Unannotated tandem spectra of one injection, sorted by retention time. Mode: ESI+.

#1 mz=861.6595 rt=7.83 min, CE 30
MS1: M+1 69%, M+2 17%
n, MZ, rel. int. [%]
1, 861.6588, 100
2, 465.2824, 4

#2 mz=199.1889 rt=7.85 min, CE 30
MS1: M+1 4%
n, MZ, rel. int. [%]
1, 199.1890, 100
2, 74.0965, 1
3, 100.0761, 1

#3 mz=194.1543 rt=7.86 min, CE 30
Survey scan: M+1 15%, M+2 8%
n, MZ, rel. int. [%]
1, 194.1542, 100
2, 104.0707, 3
3, 135.0444, 3
4, 129.0730, 2
5, 98.0604, 1

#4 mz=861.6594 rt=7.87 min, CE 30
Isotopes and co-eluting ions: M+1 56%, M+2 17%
n, MZ, rel. int. [%]
1, 861.6583, 100
2, 465.2830, 5

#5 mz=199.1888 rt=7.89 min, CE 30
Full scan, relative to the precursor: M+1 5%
n, MZ, rel. int. [%]
1, 199.1889, 100
2, 74.0967, 1

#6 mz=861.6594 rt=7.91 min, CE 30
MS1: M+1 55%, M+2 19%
n, MZ, rel. int. [%]
1, 861.6585, 100
2, 465.2830, 4

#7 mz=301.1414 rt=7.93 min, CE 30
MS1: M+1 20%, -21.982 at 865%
n, MZ, rel. int. [%]
1, 301.1420, 100
2, 106.0654, 1

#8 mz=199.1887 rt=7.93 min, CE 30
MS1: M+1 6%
n, MZ, rel. int. [%]
1, 199.1889, 100
2, 74.0966, 1
3, 80.9481, 1
4, 100.0757, 1

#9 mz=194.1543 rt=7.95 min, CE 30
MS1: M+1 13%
n, MZ, rel. int. [%]
1, 194.1542, 100
2, 135.0442, 3
3, 104.0709, 3
4, 129.0728, 1
5, 98.0600, 1

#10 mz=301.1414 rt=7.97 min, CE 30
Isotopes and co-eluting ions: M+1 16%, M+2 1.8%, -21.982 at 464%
n, MZ, rel. int. [%]
1, 301.1418, 100
2, 217.8978, 2

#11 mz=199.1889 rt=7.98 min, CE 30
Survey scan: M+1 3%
n, MZ, rel. int. [%]
1, 199.1889, 100
2, 74.0965, 1
3, 80.9480, 1
4, 100.0759, 1

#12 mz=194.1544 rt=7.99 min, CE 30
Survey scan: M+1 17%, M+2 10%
n, MZ, rel. int. [%]
1, 194.1541, 100
2, 135.0439, 3
3, 104.0707, 3
4, 98.0601, 1
5, 129.0727, 1

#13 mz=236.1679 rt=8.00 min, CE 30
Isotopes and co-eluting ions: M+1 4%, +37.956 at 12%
n, MZ, rel. int. [%]
1, 104.0708, 100
2, 236.1680, 42
3, 219.0477, 31
4, 171.1201, 21
5, 212.8557, 11
6, 133.1041, 10
7, 141.0002, 8
8, 135.0838, 8

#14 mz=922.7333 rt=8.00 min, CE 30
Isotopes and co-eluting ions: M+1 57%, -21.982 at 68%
n, MZ, rel. int. [%]
1, 922.7325, 100
2, 500.3202, 1

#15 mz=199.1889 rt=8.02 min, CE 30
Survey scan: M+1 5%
n, MZ, rel. int. [%]
1, 199.1889, 100
2, 74.0964, 2
3, 80.9478, 1

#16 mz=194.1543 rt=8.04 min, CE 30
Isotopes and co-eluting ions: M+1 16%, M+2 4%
n, MZ, rel. int. [%]
1, 194.1541, 100
2, 104.0708, 3
3, 135.0442, 3
4, 129.0730, 1
5, 98.0602, 1

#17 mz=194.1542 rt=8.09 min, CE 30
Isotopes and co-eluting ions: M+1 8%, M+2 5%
n, MZ, rel. int. [%]
1, 194.1541, 100
2, 104.0706, 4
3, 135.0440, 2
4, 98.0602, 1
5, 129.0732, 1

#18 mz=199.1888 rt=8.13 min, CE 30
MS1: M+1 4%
n, MZ, rel. int. [%]
1, 199.1890, 100
2, 74.0965, 2
3, 100.0757, 1

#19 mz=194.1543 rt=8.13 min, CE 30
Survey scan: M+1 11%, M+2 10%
n, MZ, rel. int. [%]
1, 194.1542, 100
2, 135.0442, 3
3, 104.0708, 3
4, 98.0602, 2
5, 129.0728, 1

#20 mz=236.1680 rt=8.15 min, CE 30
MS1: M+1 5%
n, MZ, rel. int. [%]
1, 104.0708, 100
2, 236.1680, 42
3, 219.0479, 32
4, 171.1202, 18
5, 133.1045, 11
6, 141.0004, 8
7, 135.0834, 8
8, 143.0882, 3
9, 219.2342, 2
10, 105.0732, 2

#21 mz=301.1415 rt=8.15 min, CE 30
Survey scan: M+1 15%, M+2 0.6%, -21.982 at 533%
n, MZ, rel. int. [%]
1, 301.1419, 100

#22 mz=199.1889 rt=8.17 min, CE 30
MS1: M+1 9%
n, MZ, rel. int. [%]
1, 199.1889, 100
2, 74.0965, 1
3, 80.9481, 1
4, 100.0758, 1

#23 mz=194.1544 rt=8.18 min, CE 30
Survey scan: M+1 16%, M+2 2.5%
n, MZ, rel. int. [%]
1, 194.1542, 100
2, 104.0707, 3
3, 135.0441, 3
4, 98.0604, 1
5, 129.0729, 1

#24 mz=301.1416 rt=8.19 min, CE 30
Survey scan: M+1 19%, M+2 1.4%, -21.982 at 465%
n, MZ, rel. int. [%]
1, 301.1420, 100
2, 216.9884, 1

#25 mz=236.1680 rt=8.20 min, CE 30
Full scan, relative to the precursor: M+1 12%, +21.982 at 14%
n, MZ, rel. int. [%]
1, 104.0708, 100
2, 236.1681, 42
3, 219.0477, 37
4, 171.1202, 23
5, 133.1044, 13
6, 135.0836, 11
7, 141.0004, 10
8, 95.0490, 3
9, 105.0731, 2
10, 109.0319, 2

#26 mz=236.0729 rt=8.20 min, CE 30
n, MZ, rel. int. [%]
1, 104.0708, 100
2, 219.0480, 24
3, 171.1203, 18
4, 133.1044, 14
5, 135.0835, 9
6, 141.0004, 8
7, 236.0725, 5

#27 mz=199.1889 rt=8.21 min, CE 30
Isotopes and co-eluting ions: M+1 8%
n, MZ, rel. int. [%]
1, 199.1889, 100
2, 74.0964, 1
3, 80.9481, 1

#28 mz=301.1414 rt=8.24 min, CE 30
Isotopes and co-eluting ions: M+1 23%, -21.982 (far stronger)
n, MZ, rel. int. [%]
1, 301.1433, 100
2, 106.0650, 2
3, 218.0252, 1
4, 283.1375, 1
5, 218.0443, 1
6, 107.0683, 1

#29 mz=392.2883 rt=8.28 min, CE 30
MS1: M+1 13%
n, MZ, rel. int. [%]
1, 149.0236, 100
2, 150.0269, 50
3, 71.0857, 14
4, 167.0341, 13
5, 168.0374, 7
6, 72.0891, 4
7, 119.0856, 2

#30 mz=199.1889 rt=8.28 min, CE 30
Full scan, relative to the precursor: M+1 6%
n, MZ, rel. int. [%]
1, 199.1889, 100
2, 74.0964, 1
3, 100.0756, 1

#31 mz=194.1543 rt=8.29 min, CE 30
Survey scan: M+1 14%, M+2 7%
n, MZ, rel. int. [%]
1, 194.1542, 100
2, 104.0708, 4
3, 135.0442, 2
4, 129.0736, 2
5, 98.0601, 1

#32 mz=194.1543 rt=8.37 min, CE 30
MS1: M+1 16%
n, MZ, rel. int. [%]
1, 194.1542, 100
2, 104.0707, 4
3, 135.0441, 2
4, 129.0730, 1
5, 98.0601, 1

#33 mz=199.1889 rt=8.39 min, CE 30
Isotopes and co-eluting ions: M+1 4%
n, MZ, rel. int. [%]
1, 199.1889, 100
2, 74.0965, 1
3, 80.9480, 1
4, 82.9451, 1
5, 100.0759, 1

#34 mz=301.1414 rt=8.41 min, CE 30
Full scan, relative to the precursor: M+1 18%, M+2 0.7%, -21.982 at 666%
n, MZ, rel. int. [%]
1, 301.1419, 100
2, 213.1921, 3

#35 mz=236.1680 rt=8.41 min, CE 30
n, MZ, rel. int. [%]
1, 104.0708, 100
2, 236.1680, 45
3, 219.0478, 33
4, 171.1203, 19
5, 133.1043, 12
6, 141.0005, 7
7, 135.0835, 7
8, 105.0730, 5
9, 143.0888, 3
10, 219.1878, 3

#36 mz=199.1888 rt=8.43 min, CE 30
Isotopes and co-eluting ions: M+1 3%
n, MZ, rel. int. [%]
1, 199.1888, 100
2, 74.0967, 2
3, 80.9479, 1
4, 100.0756, 1

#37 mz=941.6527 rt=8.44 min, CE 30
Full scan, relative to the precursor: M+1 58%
n, MZ, rel. int. [%]
1, 941.6522, 100
2, 663.3546, 49
3, 603.3336, 19
4, 592.2682, 16
5, 591.2609, 15
6, 662.3469, 9
7, 605.2756, 4
8, 532.2477, 4
9, 533.2546, 4
10, 593.2775, 2
11, 459.2190, 2
12, 577.2430, 2
13, 634.3115, 2
14, 460.2256, 2

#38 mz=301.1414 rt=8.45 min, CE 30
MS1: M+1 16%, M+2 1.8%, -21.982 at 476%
n, MZ, rel. int. [%]
1, 301.1420, 100

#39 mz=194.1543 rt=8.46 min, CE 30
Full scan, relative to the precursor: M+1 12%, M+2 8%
n, MZ, rel. int. [%]
1, 194.1542, 100
2, 135.0440, 3
3, 104.0706, 2
4, 98.0605, 1
5, 129.0730, 1

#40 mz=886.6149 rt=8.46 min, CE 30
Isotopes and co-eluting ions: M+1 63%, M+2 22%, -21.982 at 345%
n, MZ, rel. int. [%]
1, 886.6148, 100
2, 213.2093, 1
3, 213.1835, 1

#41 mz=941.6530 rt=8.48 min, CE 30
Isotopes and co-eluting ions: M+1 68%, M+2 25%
n, MZ, rel. int. [%]
1, 941.6516, 100
2, 663.3543, 80
3, 603.3329, 29
4, 662.3466, 20
5, 592.2681, 18
6, 591.2606, 17
7, 605.2761, 7
8, 533.2545, 5
9, 532.2460, 4
10, 634.3156, 3
11, 459.2181, 2
12, 575.3015, 2
13, 593.2753, 2
14, 577.2453, 2

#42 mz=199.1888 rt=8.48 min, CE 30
n, MZ, rel. int. [%]
1, 199.1889, 100
2, 74.0966, 2
3, 80.9481, 1
4, 82.9448, 1
5, 100.0756, 1

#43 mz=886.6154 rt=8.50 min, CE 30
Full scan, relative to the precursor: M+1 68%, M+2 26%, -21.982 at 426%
n, MZ, rel. int. [%]
1, 886.6147, 100
2, 98.5084, 4
3, 221.6419, 1
4, 98.5165, 1
5, 304.2109, 1

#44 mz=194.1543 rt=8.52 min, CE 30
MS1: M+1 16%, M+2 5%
n, MZ, rel. int. [%]
1, 194.1542, 100
2, 135.0439, 2
3, 104.0708, 2
4, 98.0600, 1
5, 129.0728, 1

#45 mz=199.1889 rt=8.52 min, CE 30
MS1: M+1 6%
n, MZ, rel. int. [%]
1, 199.1889, 100
2, 74.0966, 2
3, 80.9479, 1
4, 100.0756, 1

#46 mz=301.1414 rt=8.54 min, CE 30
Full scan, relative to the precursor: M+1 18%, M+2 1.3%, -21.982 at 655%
n, MZ, rel. int. [%]
1, 301.1420, 100
2, 219.2052, 1

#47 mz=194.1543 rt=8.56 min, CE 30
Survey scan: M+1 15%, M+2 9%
n, MZ, rel. int. [%]
1, 194.1541, 100
2, 104.0706, 3
3, 135.0441, 3
4, 129.0729, 2
5, 98.0601, 1

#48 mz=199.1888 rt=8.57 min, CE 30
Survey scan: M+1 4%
n, MZ, rel. int. [%]
1, 199.1889, 100
2, 74.0967, 2

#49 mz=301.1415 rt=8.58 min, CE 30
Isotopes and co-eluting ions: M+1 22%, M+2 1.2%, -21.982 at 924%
n, MZ, rel. int. [%]
1, 301.1423, 100
2, 106.0649, 1

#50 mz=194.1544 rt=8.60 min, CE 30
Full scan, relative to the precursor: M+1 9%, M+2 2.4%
n, MZ, rel. int. [%]
1, 194.1542, 100
2, 104.0709, 3
3, 135.0441, 3
4, 98.0607, 2
5, 129.0731, 1

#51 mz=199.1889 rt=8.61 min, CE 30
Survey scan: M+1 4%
n, MZ, rel. int. [%]
1, 199.1890, 100
2, 74.0966, 2
3, 80.9480, 1
4, 83.0857, 1

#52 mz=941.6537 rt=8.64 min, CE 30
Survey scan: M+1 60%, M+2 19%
n, MZ, rel. int. [%]
1, 663.3548, 100
2, 941.6516, 99
3, 591.2604, 44
4, 603.3326, 27
5, 662.3466, 24
6, 592.2690, 20
7, 605.2756, 9
8, 532.2461, 9
9, 533.2546, 6
10, 531.2411, 3
11, 213.2152, 3
12, 460.2263, 3
13, 459.2209, 3
14, 593.2755, 2

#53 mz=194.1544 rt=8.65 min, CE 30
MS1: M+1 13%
n, MZ, rel. int. [%]
1, 194.1542, 100
2, 104.0709, 3
3, 135.0443, 2
4, 129.0731, 1
5, 98.0600, 1

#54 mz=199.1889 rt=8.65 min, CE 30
n, MZ, rel. int. [%]
1, 199.1889, 100
2, 80.9481, 1
3, 74.0965, 1
4, 100.0755, 1

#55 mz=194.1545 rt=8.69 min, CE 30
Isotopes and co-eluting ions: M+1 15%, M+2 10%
n, MZ, rel. int. [%]
1, 194.1542, 100
2, 104.0708, 3
3, 135.0445, 2
4, 98.0601, 1
5, 129.0731, 1

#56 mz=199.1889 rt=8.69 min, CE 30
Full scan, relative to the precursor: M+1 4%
n, MZ, rel. int. [%]
1, 199.1890, 100
2, 74.0966, 1
3, 80.9480, 1
4, 100.0757, 1

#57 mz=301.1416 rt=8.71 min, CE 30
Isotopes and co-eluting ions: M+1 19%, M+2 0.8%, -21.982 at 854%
n, MZ, rel. int. [%]
1, 301.1423, 100
2, 106.0651, 1

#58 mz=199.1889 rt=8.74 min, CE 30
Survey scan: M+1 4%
n, MZ, rel. int. [%]
1, 199.1890, 100
2, 74.0965, 1
3, 80.9479, 1
4, 100.0759, 1

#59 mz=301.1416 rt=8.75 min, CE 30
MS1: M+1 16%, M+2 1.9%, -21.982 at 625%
n, MZ, rel. int. [%]
1, 301.1422, 100
2, 219.2187, 1

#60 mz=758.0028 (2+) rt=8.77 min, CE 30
n, MZ, rel. int. [%]
1, 687.9942, 100
2, 687.4925, 56
3, 548.3434, 37
4, 548.8445, 30
5, 688.4963, 19
6, 777.4255, 16
7, 81.0701, 14
8, 184.0738, 12
9, 833.4525, 12
10, 95.0861, 9
11, 760.4181, 9
12, 83.0857, 8
13, 1055.7152, 7
14, 778.4245, 7

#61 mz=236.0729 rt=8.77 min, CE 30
n, MZ, rel. int. [%]
1, 104.0708, 100
2, 219.0479, 28
3, 171.1203, 19
4, 133.1048, 12
5, 135.0840, 11
6, 141.0005, 7
7, 236.0723, 3
8, 105.0731, 3
9, 219.2288, 2
10, 159.0839, 2

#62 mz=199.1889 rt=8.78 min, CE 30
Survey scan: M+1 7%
n, MZ, rel. int. [%]
1, 199.1889, 100
2, 80.9480, 2
3, 74.0965, 1
4, 100.0756, 1
5, 82.9449, 1

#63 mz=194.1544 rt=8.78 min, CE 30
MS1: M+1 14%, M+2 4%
n, MZ, rel. int. [%]
1, 194.1542, 100
2, 135.0441, 2
3, 104.0709, 2
4, 98.0604, 1
5, 129.0732, 1

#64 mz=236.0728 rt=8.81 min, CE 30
n, MZ, rel. int. [%]
1, 104.0708, 100
2, 219.0480, 35
3, 171.1204, 21
4, 133.1041, 12
5, 135.0835, 10
6, 141.0011, 7
7, 236.0726, 6
8, 216.8286, 6
9, 143.0891, 6
10, 105.0734, 3

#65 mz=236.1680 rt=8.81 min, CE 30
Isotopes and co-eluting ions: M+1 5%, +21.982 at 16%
n, MZ, rel. int. [%]
1, 104.0708, 100
2, 236.1681, 50
3, 219.0477, 31
4, 171.1205, 22
5, 133.1046, 14
6, 135.0838, 7
7, 141.0005, 7
8, 105.0730, 3

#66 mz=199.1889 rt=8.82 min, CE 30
n, MZ, rel. int. [%]
1, 199.1890, 100
2, 80.9479, 2
3, 74.0966, 2
4, 82.9450, 1
5, 100.0760, 1

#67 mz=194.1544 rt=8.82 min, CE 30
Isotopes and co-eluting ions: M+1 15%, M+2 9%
n, MZ, rel. int. [%]
1, 194.1542, 100
2, 104.0708, 3
3, 135.0442, 3
4, 98.0600, 1
5, 129.0730, 1

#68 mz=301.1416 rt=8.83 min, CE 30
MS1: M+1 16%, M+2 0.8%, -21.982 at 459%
n, MZ, rel. int. [%]
1, 301.1419, 100
2, 216.9916, 1

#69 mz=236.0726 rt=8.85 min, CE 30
n, MZ, rel. int. [%]
1, 104.0708, 100
2, 219.0478, 31
3, 171.1204, 18
4, 133.1046, 13
5, 141.0008, 11
6, 135.0840, 8
7, 236.0735, 4
8, 216.8169, 3
9, 143.0887, 3
10, 121.0682, 2

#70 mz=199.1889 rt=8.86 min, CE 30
n, MZ, rel. int. [%]
1, 199.1890, 100
2, 80.9480, 1
3, 74.0967, 1
4, 83.0857, 1
5, 100.0757, 1

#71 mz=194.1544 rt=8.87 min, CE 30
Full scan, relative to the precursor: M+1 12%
n, MZ, rel. int. [%]
1, 194.1542, 100
2, 135.0443, 3
3, 104.0708, 2
4, 98.0602, 2
5, 129.0731, 1

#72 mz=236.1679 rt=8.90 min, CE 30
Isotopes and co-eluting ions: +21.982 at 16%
n, MZ, rel. int. [%]
1, 104.0708, 100
2, 236.1680, 44
3, 219.0480, 31
4, 171.1204, 22
5, 133.1045, 13
6, 135.0841, 8
7, 141.0009, 8
8, 143.0890, 5
9, 105.0735, 3
10, 219.2193, 2

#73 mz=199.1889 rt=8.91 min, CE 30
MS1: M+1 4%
n, MZ, rel. int. [%]
1, 199.1890, 100
2, 74.0966, 2
3, 80.9480, 1
4, 100.0758, 1

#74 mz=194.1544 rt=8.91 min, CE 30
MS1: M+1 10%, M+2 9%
n, MZ, rel. int. [%]
1, 194.1542, 100
2, 104.0708, 3
3, 135.0443, 2
4, 129.0729, 1
5, 98.0600, 1

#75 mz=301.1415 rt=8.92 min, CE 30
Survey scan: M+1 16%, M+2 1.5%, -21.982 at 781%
n, MZ, rel. int. [%]
1, 301.1423, 100
2, 219.2255, 1

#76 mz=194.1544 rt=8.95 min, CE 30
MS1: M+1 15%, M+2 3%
n, MZ, rel. int. [%]
1, 194.1542, 100
2, 135.0445, 3
3, 104.0709, 2
4, 98.0602, 1
5, 129.0726, 1

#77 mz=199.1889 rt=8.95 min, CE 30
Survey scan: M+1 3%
n, MZ, rel. int. [%]
1, 199.1890, 100
2, 74.0965, 1
3, 80.9480, 1
4, 100.0758, 1
5, 83.0855, 1
6, 82.9450, 1

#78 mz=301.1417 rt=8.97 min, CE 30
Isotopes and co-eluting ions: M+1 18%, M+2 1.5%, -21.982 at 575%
n, MZ, rel. int. [%]
1, 301.1420, 100

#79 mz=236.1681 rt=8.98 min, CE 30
n, MZ, rel. int. [%]
1, 104.0708, 100
2, 236.1684, 47
3, 219.0480, 34
4, 171.1203, 21
5, 133.1046, 14
6, 213.2002, 11
7, 135.0836, 9
8, 141.0006, 9
9, 105.0731, 3
10, 213.2263, 3
11, 95.0491, 2

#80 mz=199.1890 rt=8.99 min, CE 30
n, MZ, rel. int. [%]
1, 199.1890, 100
2, 80.9480, 2
3, 74.0966, 1
4, 100.0756, 1
5, 82.9449, 1

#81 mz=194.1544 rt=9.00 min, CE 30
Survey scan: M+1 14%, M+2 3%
n, MZ, rel. int. [%]
1, 194.1543, 100
2, 135.0441, 3
3, 104.0709, 2
4, 98.0602, 1
5, 129.0730, 1

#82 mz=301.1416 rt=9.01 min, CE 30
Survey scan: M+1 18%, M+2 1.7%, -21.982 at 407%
n, MZ, rel. int. [%]
1, 301.1420, 100
2, 217.8857, 1

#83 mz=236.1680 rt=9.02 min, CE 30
n, MZ, rel. int. [%]
1, 104.0708, 100
2, 236.1680, 47
3, 219.0478, 34
4, 171.1201, 23
5, 133.1047, 15
6, 213.2028, 11
7, 141.0007, 9
8, 135.0832, 9
9, 105.0729, 3
10, 143.0897, 2

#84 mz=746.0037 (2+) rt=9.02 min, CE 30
n, MZ, rel. int. [%]
1, 675.9935, 100
2, 675.4923, 61
3, 536.3432, 48
4, 536.8442, 41
5, 759.4111, 30
6, 676.4946, 24
7, 777.4196, 23
8, 833.4517, 19
9, 71.0856, 18
10, 760.4170, 17
11, 778.4217, 13
12, 97.1013, 13
13, 85.1016, 13
14, 83.0857, 13

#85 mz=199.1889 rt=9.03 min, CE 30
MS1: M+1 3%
n, MZ, rel. int. [%]
1, 199.1889, 100
2, 74.0966, 2
3, 80.9479, 1

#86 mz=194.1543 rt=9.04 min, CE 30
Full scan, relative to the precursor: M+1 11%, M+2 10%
n, MZ, rel. int. [%]
1, 194.1542, 100
2, 104.0708, 3
3, 135.0445, 2
4, 98.0601, 1
5, 129.0732, 1

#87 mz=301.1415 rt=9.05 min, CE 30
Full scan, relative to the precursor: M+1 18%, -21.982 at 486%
n, MZ, rel. int. [%]
1, 301.1420, 100
2, 217.8936, 1

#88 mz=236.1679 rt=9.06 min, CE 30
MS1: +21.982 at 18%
n, MZ, rel. int. [%]
1, 104.0708, 100
2, 236.1684, 47
3, 219.0476, 31
4, 171.1202, 17
5, 133.1042, 11
6, 135.0837, 8
7, 141.0007, 7
8, 143.0890, 2

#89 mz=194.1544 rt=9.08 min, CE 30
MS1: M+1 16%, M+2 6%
n, MZ, rel. int. [%]
1, 194.1543, 100
2, 135.0441, 3
3, 104.0708, 2
4, 98.0600, 1
5, 129.0731, 1

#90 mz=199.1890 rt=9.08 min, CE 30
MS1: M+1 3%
n, MZ, rel. int. [%]
1, 199.1889, 100
2, 74.0967, 2
3, 80.9480, 1
4, 100.0758, 1
5, 82.9450, 1
6, 83.0854, 1

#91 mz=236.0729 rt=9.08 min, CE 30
n, MZ, rel. int. [%]
1, 104.0708, 100
2, 219.0477, 36
3, 171.1203, 21
4, 141.0007, 13
5, 236.0717, 11
6, 133.1045, 10
7, 135.0838, 9
8, 143.0894, 4
9, 219.2259, 3
10, 105.0731, 2
11, 95.0493, 2

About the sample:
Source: Arabidopsis thaliana
Instrument: Thermo Q Exactive HF hybrid Orbitrap
Material: plant tissue
Method: lipidomics, CSH C18, positive mode
Title: Arabidopsis Nit1 knockout metabolomics
Repository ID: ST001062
